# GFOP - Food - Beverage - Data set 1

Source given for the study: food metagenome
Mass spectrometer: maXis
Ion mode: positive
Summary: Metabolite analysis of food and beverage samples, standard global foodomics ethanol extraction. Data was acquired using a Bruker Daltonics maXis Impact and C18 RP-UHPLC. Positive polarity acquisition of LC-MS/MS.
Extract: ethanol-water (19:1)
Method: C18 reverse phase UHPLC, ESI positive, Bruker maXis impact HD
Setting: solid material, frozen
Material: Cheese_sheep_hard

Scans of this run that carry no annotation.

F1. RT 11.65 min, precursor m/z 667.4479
mz 423.263 abund 3; mz 447.293 abund 3; mz 452.287 abund 3; mz 539.844 abund 2; mz 563.371 abund 2; mz 651.434 abund 4; mz 651.769 abund 5; mz 652.108 abund 3; mz 667.450 abund 100

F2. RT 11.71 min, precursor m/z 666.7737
mz 134.023 abund 3; mz 134.999 abund 3; mz 176.064 abund 3; mz 394.247 abund 3; mz 409.266 abund 5; mz 438.784 abund 3; mz 447.299 abund 3; mz 452.287 abund 4; mz 467.305 abund 4; mz 467.808 abund 3; mz 505.341 abund 3; mz 621.414 abund 5; mz 651.432 abund 10; mz 651.763 abund 9; mz 652.104 abund 3; mz 666.772 abund 100

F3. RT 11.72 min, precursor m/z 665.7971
mz 117.090 abund 58; mz 351.225 abund 40; mz 409.268 abund 48; mz 467.308 abund 36; mz 475.299 abund 35; mz 481.312 abund 39; mz 496.827 abund 40; mz 563.378 abund 33; mz 591.368 abund 42; mz 622.426 abund 39; mz 651.769 abund 100; mz 652.103 abund 66; mz 663.479 abund 33

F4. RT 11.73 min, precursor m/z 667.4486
mz 117.092 abund 2; mz 157.101 abund 2; mz 176.064 abund 1; mz 313.199 abund 2; mz 380.242 abund 1; mz 389.253 abund 2; mz 438.289 abund 2; mz 447.295 abund 2; mz 452.287 abund 2; mz 467.308 abund 2; mz 496.329 abund 2; mz 510.329 abund 1; mz 621.415 abund 1; mz 649.418 abund 1; mz 651.442 abund 3; mz 651.766 abund 3; mz 652.094 abund 2; mz 667.452 abund 100

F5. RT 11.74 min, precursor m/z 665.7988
mz 175.129 abund 46; mz 380.750 abund 47; mz 389.256 abund 100; mz 394.237 abund 51; mz 409.269 abund 83; mz 438.292 abund 83; mz 447.292 abund 69; mz 505.338 abund 50; mz 583.396 abund 46; mz 651.447 abund 97; mz 651.779 abund 59

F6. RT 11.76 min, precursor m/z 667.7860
mz 162.053 abund 1; mz 176.065 abund 1; mz 313.194 abund 1; mz 371.236 abund 1; mz 380.256 abund 2; mz 389.252 abund 1; mz 409.259 abund 2; mz 438.288 abund 2; mz 447.284 abund 2; mz 467.309 abund 2; mz 505.340 abund 2; mz 510.331 abund 1; mz 525.355 abund 2; mz 621.417 abund 2; mz 649.416 abund 1; mz 651.432 abund 2; mz 667.788 abund 100

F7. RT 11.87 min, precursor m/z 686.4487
mz 452.283 abund 3; mz 533.327 abund 3; mz 670.778 abund 5; mz 671.118 abund 6; mz 683.435 abund 5; mz 686.448 abund 100

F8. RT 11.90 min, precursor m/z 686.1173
mz 162.049 abund 4; mz 176.063 abund 4; mz 365.216 abund 4; mz 475.288 abund 3; mz 539.349 abund 4; mz 591.366 abund 4; mz 652.437 abund 4; mz 670.781 abund 7; mz 671.116 abund 5; mz 671.429 abund 4; mz 686.117 abund 100

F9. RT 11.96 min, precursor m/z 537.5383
mz 135.003 abund 2; mz 176.065 abund 2; mz 254.246 abund 1; mz 281.296 abund 16; mz 282.280 abund 100; mz 283.283 abund 22; mz 284.288 abund 2; mz 299.306 abund 25; mz 300.310 abund 5; mz 301.307 abund 1; mz 310.312 abund 1; mz 381.799 abund 1; mz 535.323 abund 3; mz 537.538 abund 3

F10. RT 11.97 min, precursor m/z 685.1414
mz 176.063 abund 35; mz 409.267 abund 32; mz 505.351 abund 36; mz 559.516 abund 100; mz 626.425 abund 31; mz 650.425 abund 34; mz 670.779 abund 45; mz 671.109 abund 73; mz 671.452 abund 49; mz 679.462 abund 41; mz 683.450 abund 48

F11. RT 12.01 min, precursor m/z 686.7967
mz 160.032 abund 2; mz 423.267 abund 2; mz 423.771 abund 2; mz 438.285 abund 2; mz 438.789 abund 2; mz 563.379 abund 1; mz 671.119 abund 3; mz 671.450 abund 2; mz 686.797 abund 100

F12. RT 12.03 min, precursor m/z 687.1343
mz 117.091 abund 2; mz 135.003 abund 2; mz 162.049 abund 2; mz 176.068 abund 1; mz 409.262 abund 1; mz 438.286 abund 2; mz 438.794 abund 1; mz 447.292 abund 2; mz 467.308 abund 1; mz 467.796 abund 1; mz 496.321 abund 2; mz 503.315 abund 1; mz 505.334 abund 2; mz 525.354 abund 1; mz 621.421 abund 2; mz 679.466 abund 1; mz 685.438 abund 17; mz 687.134 abund 100

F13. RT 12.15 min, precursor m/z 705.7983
mz 135.001 abund 5; mz 423.267 abund 3; mz 475.288 abund 4; mz 481.307 abund 7; mz 568.373 abund 7; mz 686.803 abund 5; mz 690.120 abund 9; mz 690.462 abund 5; mz 690.795 abund 4; mz 703.476 abund 3; mz 705.799 abund 100

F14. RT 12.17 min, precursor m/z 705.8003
mz 135.004 abund 3; mz 158.965 abund 3; mz 176.065 abund 6; mz 423.265 abund 4; mz 475.286 abund 4; mz 591.371 abund 3; mz 687.467 abund 3; mz 690.123 abund 5; mz 690.464 abund 5; mz 690.798 abund 6; mz 691.131 abund 4; mz 691.465 abund 4; mz 703.545 abund 4; mz 705.801 abund 100

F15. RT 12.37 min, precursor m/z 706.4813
mz 135.003 abund 2; mz 389.256 abund 3; mz 496.321 abund 2; mz 497.323 abund 2; mz 703.557 abund 2; mz 706.481 abund 100

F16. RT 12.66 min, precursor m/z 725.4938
mz 134.997 abund 16; mz 467.308 abund 7; mz 496.332 abund 8; mz 496.833 abund 7; mz 685.438 abund 8; mz 686.439 abund 10; mz 725.492 abund 100

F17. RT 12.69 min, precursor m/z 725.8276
mz 135.005 abund 9; mz 467.818 abund 3; mz 685.437 abund 7; mz 725.828 abund 100
